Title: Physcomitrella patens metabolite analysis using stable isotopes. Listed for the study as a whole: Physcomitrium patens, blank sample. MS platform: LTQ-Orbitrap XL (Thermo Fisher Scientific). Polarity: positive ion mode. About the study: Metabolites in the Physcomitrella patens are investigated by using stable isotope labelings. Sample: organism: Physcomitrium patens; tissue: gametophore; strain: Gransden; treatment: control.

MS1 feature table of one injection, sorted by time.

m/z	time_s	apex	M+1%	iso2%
476.249	1544	5.9e4	20	-
459.223	1544	4.1e4	21	-
441.212	1544	2.3e4	-	-
748.282	1550	2.2e4	29	-
260.149	1550	2.1e4	27	-
529.228	1552	2.4e4	-	-
546.255	1552	1.7e4	-	-
102.091	1555	1.4e5	-	-
171.149	1555	1.2e5	-	-
195.088	1555	8.6e4	7	-
110.020	1555	8.3e4	-	-
132.004	1555	2.5e4	-	-
466.228	1555	1.8e4	22	-
368.192	1560	3.4e4	-	-
581.317	1560	3.2e4	33	-
130.008	1560	2.3e4	-	-
589.098	1560	2.2e4	32	-
633.255	1560	1.7e4	29	-
509.259	1560	1.7e4	-	-
539.249	1562	1.5e5	31	-
171.149	1562	1.3e5	-	-
374.217	1562	4.8e4	16	-
556.275	1562	4.4e4	33	-
199.029	1565	5.1e4	-	-
515.249	1565	2.3e4	23	-
532.275	1565	1.7e4	-	-
180.159	1567	7.0e4	7	-
208.191	1567	4.5e4	9	-
107.070	1567	3.8e4	-	-
474.233	1567	1.7e4	-	-
318.191	1573	6.7e4	14	-
481.207	1578	2.6e4	25	-
649.287	1581	1.4e5	37	7
539.249	1581	1.3e5	27	-
556.275	1581	2.5e4	-	-
571.087	1583	6.3e4	33	-
102.034	1583	4.5e4	-	-
541.264	1583	3.2e4	28	-
651.266	1586	9.0e4	35	6
557.259	1586	7.0e4	30	-
